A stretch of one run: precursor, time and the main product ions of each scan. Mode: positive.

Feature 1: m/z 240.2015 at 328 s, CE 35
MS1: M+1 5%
# m/z,intensità
142.8149,100.0
65.9921,93.1
145.8493,90.0
63.8966,88.3
177.0511,85.2
94.8795,78.2

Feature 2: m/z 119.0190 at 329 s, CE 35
# m/z,intensità
91.0546,100.0
86.9931,64.9
72.0448,59.2
63.0080,55.2

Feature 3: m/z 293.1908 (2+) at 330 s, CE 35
# m/z,intensità
102.0919,100.0
193.1393,98.6
202.1082,74.3
123.1174,51.4
149.0239,50.6
293.1924,48.7
81.0705,34.7
145.0502,31.2
193.6407,22.2
84.0810,21.4
302.1978,17.5
62.0603,17.1
57.0701,12.9
402.2132,12.4
71.0859,11.4
59.0493,11.2
345.2405,9.2
206.1470,8.9
324.2190,8.0
95.0858,7.2
97.7741,6.3
78.4170,6.0
58.2228,5.8
157.0574,5.8
302.5052,5.8
318.9203,5.7
65.9268,5.6
345.0940,5.5
80.2180,5.5

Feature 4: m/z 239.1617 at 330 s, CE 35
# m/z,intensità
239.1627,100.0
89.0600,51.7
73.0469,27.2
125.1360,22.2
136.0440,20.2

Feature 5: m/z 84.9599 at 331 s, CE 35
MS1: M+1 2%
# m/z,intensità
63.1321,100.0
52.5135,90.9
82.1492,85.9
51.4736,83.3

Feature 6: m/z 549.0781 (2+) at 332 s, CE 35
# m/z,intensità
136.0623,100.0
173.5469,25.5
428.0385,23.4
549.0786,17.7
572.1451,13.0
670.1245,12.2
229.9280,11.6
264.6152,11.1
500.0894,11.1
503.7071,10.9
131.6493,10.6
51.7359,10.3
122.1565,10.2
181.4783,10.1
55.4440,10.1
57.3042,10.1
481.0266,10.1
56.0268,10.1
86.3332,9.9
221.1320,9.8
63.4680,9.6
85.8321,9.5
50.2611,9.4

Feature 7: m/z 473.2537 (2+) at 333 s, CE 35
# m/z,intensità
86.0969,100.0
185.1656,62.3
733.3508,34.2
213.1606,28.1
72.0812,27.9
618.3231,17.3
517.2758,14.3
734.3525,10.6
173.5463,7.5
69.0701,7.0
464.2485,6.6
70.0655,5.9
254.1258,5.7
186.1688,5.1
473.2582,4.2
197.1042,4.0
328.1893,3.9
460.2542,3.5
87.1004,3.4
222.6966,3.4
916.9274,3.4
145.3650,3.1
280.4537,3.1
321.9728,3.1
64.2725,3.0
129.6218,3.0
588.9462,2.9
399.2948,2.9
121.6250,2.9
64.2645,2.9
73.2631,2.9
52.9248,2.9
213.4666,2.9
63.4172,2.8
120.3584,2.8
166.9188,2.7

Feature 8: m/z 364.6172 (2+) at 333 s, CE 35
# m/z,intensità
295.0951,100.0
84.0449,48.7
130.0506,34.5
187.1086,33.7
102.0553,29.2
341.1009,25.6
313.1051,18.8
168.0660,17.6
148.0608,17.3
296.0975,17.1
214.0716,12.5
120.0449,11.0
215.1029,10.5
173.5341,10.2
103.7947,9.9
368.5213,9.1
142.0867,8.9
176.0574,8.5
82.5890,8.3
62.0858,8.2
612.6492,7.9
404.0691,7.8
288.6414,7.6
128.2819,7.6
56.6574,7.6
465.6043,7.6
459.2007,7.6
444.9943,7.5
70.3318,7.4
194.0686,7.4
72.0811,7.2
99.8237,7.1
78.3002,7.0
113.3483,7.0

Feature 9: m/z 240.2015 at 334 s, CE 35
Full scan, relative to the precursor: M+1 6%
# m/z,intensità
240.2017,100.0
74.0220,90.4
95.9732,88.2
149.0459,75.5

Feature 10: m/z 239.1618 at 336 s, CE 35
# m/z,intensità
239.1630,100.0
89.0602,44.1
165.1265,21.7
133.0858,20.4
81.0703,19.9
186.1502,19.8
157.1314,19.6
76.0917,19.4
169.9749,19.0

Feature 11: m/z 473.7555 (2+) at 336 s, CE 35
# m/z,intensità
86.0969,100.0
185.1655,53.9
72.0812,40.6
733.3492,26.4
213.1604,21.9
734.3539,14.1
517.2770,11.1
343.1986,10.5
129.1025,9.9
399.8215,8.9
50.3499,8.8
805.9433,8.6
617.2200,8.6
166.3447,8.4
123.3291,8.4
77.3882,8.4
128.7549,8.0
92.1874,7.8
77.9176,7.8
177.9359,7.6
77.1449,7.5
102.2600,7.4
50.0690,7.4
54.3843,7.3

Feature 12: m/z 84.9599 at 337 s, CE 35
# m/z,intensità
56.9650,100.0
50.0069,96.7
54.4416,92.8
78.8637,91.4
78.2404,77.6

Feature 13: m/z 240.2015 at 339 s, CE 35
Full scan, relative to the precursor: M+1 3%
# m/z,intensità
240.2026,100.0
167.8999,73.9
118.0764,69.9
90.3852,69.5
92.6571,68.0
54.4096,67.5
78.2148,66.4

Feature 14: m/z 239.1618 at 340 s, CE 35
# m/z,intensità
239.1624,100.0
73.0472,32.3
225.0609,30.0
141.0036,30.0
189.8168,29.0
220.2173,28.0

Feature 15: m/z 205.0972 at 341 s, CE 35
# m/z,intensità
131.0860,100.0
190.9969,81.7
176.9808,75.9
118.0658,72.9
109.1016,70.3
146.0607,69.7
121.1015,68.3
149.0238,57.2
91.0545,55.8
81.0701,55.8
188.0711,54.2
170.0017,48.3
123.1172,43.5
168.0549,42.3
149.1327,40.2
114.9720,40.1
109.0916,38.0
90.0981,36.0
117.1337,35.4
59.0462,34.6
144.1091,33.7
60.9831,33.3

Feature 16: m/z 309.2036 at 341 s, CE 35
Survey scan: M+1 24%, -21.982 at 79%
# m/z,intensità
309.2046,100.0
159.0370,19.1
84.9600,16.9
80.9482,15.6
112.0374,15.2
85.8645,14.5
223.0343,13.3
59.0471,13.1
92.0450,12.2

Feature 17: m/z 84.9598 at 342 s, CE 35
# m/z,intensità
69.9551,100.0
62.4658,94.6
56.5964,94.3
60.3275,85.4
53.2117,78.0

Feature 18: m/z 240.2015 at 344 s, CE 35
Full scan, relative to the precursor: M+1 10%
# m/z,intensità
240.2022,100.0
69.0233,70.4
133.8206,62.6
69.9423,61.0

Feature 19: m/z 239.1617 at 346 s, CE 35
# m/z,intensità
239.1624,100.0
165.0153,26.8
72.0607,23.6
76.9881,23.5
98.1173,23.0
142.8228,22.4

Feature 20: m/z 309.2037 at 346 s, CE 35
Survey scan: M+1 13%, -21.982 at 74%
# m/z,intensità
309.2049,100.0
173.5364,20.1
94.3654,12.6
109.4246,12.2
85.6999,12.0
64.7513,11.7
83.1690,11.4
63.1239,11.2
62.8498,11.1
105.4967,10.8
305.4569,10.8
68.5890,10.7
131.8845,10.6
53.8911,10.5
67.5108,10.3
57.8757,10.0
70.2814,9.9

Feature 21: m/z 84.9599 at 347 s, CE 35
# m/z,intensità
68.1564,100.0
68.7164,94.1
55.6592,92.7
59.1118,92.1
74.7108,91.5
63.2342,86.0

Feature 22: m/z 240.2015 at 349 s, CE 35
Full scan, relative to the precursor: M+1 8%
# m/z,intensità
173.5500,100.0
240.2023,82.3
224.5302,67.8
70.4367,64.9
104.7777,63.7
57.1241,63.5
216.3527,60.1
75.8274,59.0
174.9949,58.2
126.0248,52.9

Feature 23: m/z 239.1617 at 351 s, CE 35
# m/z,intensità
239.1627,100.0
73.0471,33.4
102.9142,27.1
209.2683,26.1
114.9296,23.4
77.8810,22.9

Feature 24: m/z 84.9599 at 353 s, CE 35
# m/z,intensità
56.9651,100.0

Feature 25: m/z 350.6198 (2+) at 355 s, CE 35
# m/z,intensità
295.0950,100.0
84.0449,33.0
313.1059,22.0
130.0503,21.6
176.0570,21.2
173.5478,20.7
102.0554,20.1
120.0446,16.4
168.0660,14.7
214.0717,14.7
148.0608,14.6
296.0988,10.9
617.1989,8.4
108.0844,7.3
359.5754,7.2
50.0658,6.9
614.8086,6.9
131.9942,6.8
113.9434,6.7
150.9031,6.5
139.8290,6.3
92.9050,6.2
135.3737,6.2
113.9388,6.2
275.7681,6.0
101.3613,5.9
120.8938,5.8
57.3524,5.7
57.3925,5.7
183.1469,5.6
55.9418,5.4

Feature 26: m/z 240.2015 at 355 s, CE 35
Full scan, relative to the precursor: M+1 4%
# m/z,intensità
240.2030,100.0
164.8810,56.0
59.0481,53.4
110.1049,50.8

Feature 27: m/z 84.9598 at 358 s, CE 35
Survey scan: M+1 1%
# m/z,intensità
58.9598,100.0
67.9103,97.6
79.6210,90.2
63.6159,88.0

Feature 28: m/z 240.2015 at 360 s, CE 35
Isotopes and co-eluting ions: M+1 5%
# m/z,intensità
240.2027,100.0
164.9998,70.7
177.8838,65.5
140.8563,65.3
218.9005,62.9
182.9793,60.9

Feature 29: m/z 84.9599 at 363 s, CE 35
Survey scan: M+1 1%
# m/z,intensità
51.7903,100.0
53.5666,99.7
77.8362,91.8
77.3102,89.8
79.6712,81.8

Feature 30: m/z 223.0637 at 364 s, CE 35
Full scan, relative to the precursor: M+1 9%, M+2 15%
# m/z,intensità
209.0123,100.0
149.0241,47.0
73.0472,36.9
223.0650,30.7
95.0858,22.6
149.9733,21.3
197.0193,19.7
101.8736,19.2
200.8330,19.2
180.8225,17.7
149.9827,16.7

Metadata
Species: Vibrio cholerae
Mass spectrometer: Thermo Fusion Orbitrap
This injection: method: rp pos; strain: N16961 background; material: bacterial cells
Study: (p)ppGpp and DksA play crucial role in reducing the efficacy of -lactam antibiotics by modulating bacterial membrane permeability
